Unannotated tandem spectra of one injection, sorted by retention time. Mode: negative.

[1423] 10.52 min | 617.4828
126.9043: 31, 269.2493: 34, 283.2652: 29, 363.1830: 94, 364.1765: 20
531.3724: 100, 532.3729: 50, 571.5133: 12, 601.4500: 68, 602.4542: 34
603.4509: 12, 617.4836: 58

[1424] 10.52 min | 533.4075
473.3855: 100, 474.3877: 34, 475.3825: 10

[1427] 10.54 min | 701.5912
126.9052: 6, 157.0903: 4, 312.2914: 46, 313.2916: 6, 313.2968: 6
436.2622: 3, 456.2669: 11, 476.2769: 4, 496.2780: 5, 501.2352: 5
516.2859: 16, 616.2741: 4, 641.5742: 100, 642.5269: 4, 642.5738: 58
643.5783: 16

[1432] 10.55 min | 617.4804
145.0879: 8, 269.2504: 12, 283.2616: 10, 363.1859: 100, 364.1855: 13
531.3719: 57, 532.3784: 26, 533.3825: 11, 570.5106: 8, 601.4512: 90
602.4593: 24, 603.4489: 13, 617.4827: 66

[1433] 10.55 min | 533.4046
473.3851: 100, 474.3885: 40, 475.3813: 7

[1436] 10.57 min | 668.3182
116.9296: 87, 126.9079: 100, 151.0002: 83, 312.2942: 97, 533.3509: 100
604.4470: 65

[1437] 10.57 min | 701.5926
126.9064: 6, 264.8033: 4, 264.9928: 5, 265.9874: 3, 312.2904: 30
313.2950: 7, 426.2782: 4, 456.2728: 4, 476.2751: 6, 496.2836: 5
516.2828: 6, 641.5735: 100, 641.6168: 4, 642.5772: 65, 643.5764: 22

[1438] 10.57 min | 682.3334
126.9045: 66, 275.1659: 18, 312.2888: 100, 438.2850: 26, 478.2973: 18
680.4990: 19

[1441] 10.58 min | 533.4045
126.9052: 4, 219.0855: 3, 473.3858: 100, 474.3892: 39, 475.3842: 6

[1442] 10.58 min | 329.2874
198.9324: 1, 283.2642: 2, 295.2469: 2, 311.2794: 5, 313.2572: 7
314.2567: 2, 329.2888: 100

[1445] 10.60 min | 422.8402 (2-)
267.1789: 45, 302.7191: 42, 365.1653: 100, 422.8388: 54

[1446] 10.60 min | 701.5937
126.9050: 3, 227.0073: 3, 312.2911: 30, 313.2936: 6, 320.9976: 4
476.2770: 6, 496.2758: 4, 516.2852: 4, 641.5732: 100, 642.5744: 52
643.5778: 12

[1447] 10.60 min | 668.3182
116.9280: 52, 126.9056: 85, 339.3228: 100, 522.2786: 48

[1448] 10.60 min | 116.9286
100.9262: 68, 116.9283: 100

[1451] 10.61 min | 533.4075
473.3863: 100, 474.3886: 38, 475.3857: 8

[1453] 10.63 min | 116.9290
100.9250: 39, 116.9283: 100

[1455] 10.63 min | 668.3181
116.9283: 50, 126.9034: 76, 533.3536: 100, 534.3491: 36, 620.4840: 63

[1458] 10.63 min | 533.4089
473.3862: 100, 474.3884: 35, 475.3896: 9

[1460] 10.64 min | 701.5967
126.9055: 7, 312.2897: 19, 313.2924: 6, 497.2863: 4, 641.5724: 100
642.5781: 43, 643.5734: 11

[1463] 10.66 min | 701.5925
126.9054: 4, 312.2936: 24, 313.2950: 8, 411.2821: 3, 456.2698: 3
477.2836: 4, 641.5736: 100, 642.5772: 42, 643.5511: 4, 643.5759: 13

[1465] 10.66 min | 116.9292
100.9258: 100, 116.9282: 95

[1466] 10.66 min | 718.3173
282.2831: 18, 284.2966: 19, 312.2915: 100, 313.3005: 17

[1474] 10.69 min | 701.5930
126.9040: 7, 312.2914: 7, 641.5733: 100, 642.5748: 44, 643.5716: 8

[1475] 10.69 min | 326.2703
325.1855: 100

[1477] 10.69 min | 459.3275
138.0556: 10, 204.0414: 9, 459.3263: 100

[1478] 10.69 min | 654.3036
112.9855: 100, 126.9040: 7, 280.9865: 6, 312.2890: 11

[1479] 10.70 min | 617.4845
363.1849: 100, 364.1853: 34, 531.3724: 94, 532.3730: 29, 601.4562: 67
602.4521: 42, 603.4553: 11, 617.4820: 27

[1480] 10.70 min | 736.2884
116.9298: 3, 126.9058: 5, 266.2831: 4, 282.2809: 100, 283.2830: 25
284.2905: 3, 300.2909: 3, 326.2704: 29, 327.2624: 3, 327.2755: 6
344.2844: 5, 575.2617: 3, 677.4511: 8

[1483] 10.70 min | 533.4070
457.3563: 4, 473.3854: 100, 474.3897: 35, 475.3877: 9

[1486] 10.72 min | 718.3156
312.2904: 100, 313.2950: 22, 578.2700: 6, 701.5469: 8

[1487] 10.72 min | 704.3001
126.9038: 9, 228.8332: 7, 313.2995: 7, 403.3221: 8, 641.5693: 19
642.5760: 100, 643.5729: 52, 644.5687: 15, 645.5879: 8

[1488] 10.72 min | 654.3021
112.9858: 100, 116.9293: 15, 118.9924: 35, 162.9814: 68, 269.2509: 11
312.2910: 31

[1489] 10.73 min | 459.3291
297.0564: 23, 459.3291: 100

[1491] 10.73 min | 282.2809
141.3308: 100

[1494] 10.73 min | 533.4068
473.3857: 100, 474.3871: 30, 475.3853: 8

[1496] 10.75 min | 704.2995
126.9062: 9, 312.2917: 6, 641.5772: 28, 642.5769: 100, 643.5814: 36
644.5831: 11

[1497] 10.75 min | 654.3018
112.9857: 18, 118.9931: 62, 119.9964: 4, 162.9827: 100, 257.2154: 3
312.2912: 51, 313.2961: 5, 352.2890: 3

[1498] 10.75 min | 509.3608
433.2591: 100

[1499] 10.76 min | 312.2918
111.2243: 100

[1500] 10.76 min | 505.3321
459.3282: 100, 460.3328: 39

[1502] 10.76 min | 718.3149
312.2916: 100, 313.2932: 17, 314.2977: 6, 578.2712: 6

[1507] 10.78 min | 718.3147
312.2905: 100, 313.2948: 18, 314.2962: 3, 548.6946: 4, 671.6083: 4

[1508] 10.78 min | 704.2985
312.2903: 16, 641.5771: 25, 642.5746: 100, 643.5758: 37, 644.5789: 23
702.5486: 7

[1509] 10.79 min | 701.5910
271.2289: 3, 312.2919: 10, 313.2926: 5, 497.2818: 4, 641.5278: 4
641.5720: 100, 642.5748: 48, 643.5343: 3, 643.5754: 16

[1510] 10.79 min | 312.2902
312.2900: 100

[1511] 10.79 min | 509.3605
363.1866: 100

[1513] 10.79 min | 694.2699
126.9039: 100, 647.5112: 62

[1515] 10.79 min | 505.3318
459.3300: 100, 460.3298: 96

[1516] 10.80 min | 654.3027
112.9857: 9, 115.0000: 3, 118.9927: 43, 126.9057: 9, 162.9827: 100
312.2914: 34, 313.2935: 7

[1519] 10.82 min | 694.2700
126.9044: 100

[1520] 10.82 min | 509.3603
363.1901: 100, 433.2553: 75

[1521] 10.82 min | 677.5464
126.9058: 100, 323.0076: 39

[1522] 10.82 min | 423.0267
365.1598: 100

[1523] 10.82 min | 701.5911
126.9060: 7, 312.2916: 22, 641.5721: 100, 642.5751: 46, 643.5726: 14

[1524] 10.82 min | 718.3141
312.2907: 100, 313.2933: 24

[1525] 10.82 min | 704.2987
126.9039: 9, 312.2904: 36, 313.2957: 8, 641.5735: 15, 642.5761: 100
643.5732: 46, 644.5352: 10, 644.5728: 19

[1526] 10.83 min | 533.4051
219.0871: 3, 473.3848: 100, 474.3867: 41, 475.3842: 8

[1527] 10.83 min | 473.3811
387.2727: 17, 457.3545: 15, 458.3573: 9, 473.3848: 100

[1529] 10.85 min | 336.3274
336.3272: 100, 336.6898: 2

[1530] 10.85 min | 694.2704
126.9058: 100, 332.2771: 90, 367.3568: 75

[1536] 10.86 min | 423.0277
421.4014: 100

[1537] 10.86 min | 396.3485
336.3290: 100

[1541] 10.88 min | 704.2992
126.9060: 11, 127.0013: 9, 171.1019: 7, 274.2777: 9, 282.2308: 11
282.2414: 6, 295.2277: 6, 312.2920: 58, 313.2943: 18, 339.2727: 8
569.2244: 6, 641.5530: 12, 641.5723: 19, 642.5720: 100, 643.5750: 37
644.5829: 19, 702.5159: 7

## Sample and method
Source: Asparagopsis taxiformis
MS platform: Bruker timsTOF
Preparation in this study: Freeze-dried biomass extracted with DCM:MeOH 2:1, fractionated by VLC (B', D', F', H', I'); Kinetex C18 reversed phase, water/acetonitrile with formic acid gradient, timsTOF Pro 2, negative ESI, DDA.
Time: Summer
Sampling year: 2022
Material: gametophyte thalli
Sample: temp: 30
Project: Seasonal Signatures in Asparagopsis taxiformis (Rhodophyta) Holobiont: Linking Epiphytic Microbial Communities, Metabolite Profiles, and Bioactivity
